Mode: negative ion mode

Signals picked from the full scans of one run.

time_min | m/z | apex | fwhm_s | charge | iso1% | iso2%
0.08 | 234.879 | 5.1e0 | 8 | - | - | -
0.14 | 620.657 | 4.1e0 | 6 | - | - | -
0.15 | 270.867 | 1.0e1 | 14 | - | - | -
0.15 | 274.857 | 3.0e0 | 5 | - | - | -
0.17 | 362.717 | 1.1e1 | 12 | - | - | -
0.20 | 116.929 | 1.1e1 | 9 | - | - | -
0.22 | 301.786 | 9.6e0 | 9 | - | - | -
0.22 | 448.671 | 9.1e0 | 7 | - | - | -
0.22 | 215.825 | 3.0e0 | 7 | - | - | -
0.26 | 344.861 | 1.7e1 | 16 | - | - | -
0.26 | 304.871 | 5.1e0 | 9 | - | - | -
0.27 | 305.787 | 2.3e1 | 21 | - | - | -
0.27 | 445.679 | 5.1e0 | 5 | - | - | -
0.29 | 247.938 | 2.2e1 | 14 | - | - | -
0.29 | 461.765 | 7.1e0 | 16 | - | - | -
0.29 | 576.710 | 6.5e0 | 11 | - | - | -
0.29 | 369.712 | 4.1e0 | 8 | - | - | -
0.29 | 300.878 | 4.1e0 | 5 | - | - | -
0.31 | 361.711 | 6.1e0 | 6 | - | - | -
0.31 | 103.920 | 6.1e0 | 9 | - | - | -
0.32 | 480.704 | 9.1e0 | 7 | - | - | -
0.32 | 364.709 | 7.1e0 | 8 | - | - | -
0.34 | 148.900 | 1.5e1 | 15 | - | - | -
0.36 | 216.827 | 1.3e1 | 11 | - | - | -
0.36 | 296.793 | 8.1e0 | 15 | - | - | -
0.36 | 674.626 | 5.1e0 | 9 | - | - | -
0.36 | 290.778 | 3.0e0 | 11 | - | - | -
0.37 | 301.790 | 1.4e1 | 7 | - | - | -
0.37 | 401.801 | 1.1e1 | 6 | - | - | -
0.37 | 145.905 | 7.1e0 | 8 | - | - | -
0.41 | 340.859 | 1.3e1 | 7 | - | - | -
0.41 | 461.765 | 7.1e0 | 16 | - | - | -
0.41 | 261.816 | 6.0e0 | 8 | - | - | -
0.43 | 542.734 | 8.1e0 | 8 | - | - | -
0.43 | 496.725 | 6.1e0 | 6 | - | - | -
0.46 | 303.789 | 1.6e1 | 16 | - | - | -
0.46 | 352.863 | 8.1e0 | 8 | - | - | -
0.46 | 187.889 | 8.1e0 | 10 | - | - | -
0.46 | 589.648 | 3.6e0 | 9 | - | - | -
0.51 | 102.938 | 1.0e1 | 7 | - | - | -
0.51 | 350.863 | 4.1e0 | 7 | - | - | -
0.53 | 301.790 | 1.6e1 | 6 | - | - | -
0.53 | 142.900 | 1.3e1 | 31 | - | - | -
0.54 | 247.943 | 2.2e1 | 10 | - | - | -
0.54 | 190.889 | 1.1e1 | 9 | - | - | -
0.54 | 262.826 | 6.1e0 | 5 | - | - | -
0.56 | 300.794 | 2.0e1 | 8 | - | - | -
0.58 | 306.786 | 2.2e1 | 27 | - | - | -
0.58 | 143.898 | 1.4e1 | 8 | - | - | -
0.60 | 220.829 | 1.4e1 | 14 | - | - | -
0.60 | 527.678 | 1.0e1 | 5 | - | - | -
0.61 | 184.891 | 6.7e0 | 6 | - | - | -
0.63 | 308.880 | 6.0e0 | 5 | - | - | -
1.07 | 318.904 | 2.2e1 | 12 | - | - | -
1.07 | 312.905 | 2.0e1 | 7 | - | - | -
1.07 | 490.833 | 1.7e1 | 7 | - | - | -
1.11 | 254.896 | 2.5e1 | 6 | - | - | -
1.11 | 256.892 | 1.8e1 | 7 | - | - | -
1.11 | 333.065 | 1.4e1 | 8 | - | - | -
1.12 | 146.898 | 1.6e1 | 14 | - | - | -
1.14 | 404.791 | 2.4e1 | 10 | - | - | -
1.14 | 401.783 | 1.8e1 | 8 | - | - | -
1.14 | 491.831 | 1.8e1 | 6 | - | - | -
1.14 | 348.934 | 1.5e1 | 9 | - | - | -
1.14 | 723.952 | 1.1e1 | 8 | - | - | -
1.21 | 534.959 | 1.4e1 | 8 | - | - | -
1.29 | 137.010 | 1.9e1 | 21 | - | - | -
1.29 | 625.002 | 1.4e1 | 7 | - | - | -
1.31 | 783.087 | 1.6e1 | 10 | - | - | -
1.31 | 619.879 | 1.0e1 | 5 | - | - | -
1.39 | 338.068 | 1.8e1 | 6 | - | - | -
1.39 | 552.833 | 1.3e1 | 5 | - | - | -
1.55 | 359.945 | 1.9e1 | 6 | - | - | -
1.56 | 306.075 | 1.8e1 | 8 | - | - | -
1.60 | 285.943 | 1.5e1 | 11 | - | - | -
1.62 | 325.936 | 1.7e1 | 5 | - | - | -
1.63 | 198.955 | 2.2e1 | 6 | - | - | -
1.63 | 691.903 | 2.1e1 | 5 | - | - | -
1.63 | 371.947 | 1.7e1 | 6 | - | - | -
1.63 | 513.946 | 1.1e1 | 4 | - | - | -
1.65 | 622.881 | 2.1e1 | 6 | - | - | -
1.65 | 196.955 | 1.4e1 | 7 | - | - | -
1.67 | 456.870 | 1.1e1 | 6 | - | - | -
1.67 | 474.810 | 1.0e1 | 10 | - | - | -
1.68 | 137.011 | 1.7e1 | 16 | - | - | -
1.70 | 304.789 | 2.1e1 | 6 | - | - | -
1.70 | 302.785 | 1.8e1 | 12 | - | - | -
1.73 | 306.790 | 1.6e1 | 9 | - | - | -
1.73 | 143.900 | 1.3e1 | 13 | - | - | -
1.79 | 537.975 | 1.3e1 | 7 | - | - | -
1.79 | 298.781 | 5.1e0 | 10 | - | - | -
1.80 | 559.921 | 6.5e0 | 8 | - | - | -
1.84 | 305.782 | 1.2e1 | 4 | - | - | -
1.85 | 609.983 | 2.1e1 | 4 | - | - | -
1.85 | 247.941 | 2.0e1 | 10 | - | - | -
1.85 | 1809.584 | 1.5e1 | 6 | - | - | -
1.85 | 637.852 | 1.2e1 | 5 | - | - | -
1.87 | 738.040 | 2.3e1 | 7 | - | - | -
1.87 | 741.034 | 1.9e1 | 6 | - | - | -
1.87 | 190.887 | 8.8e0 | 7 | - | - | -
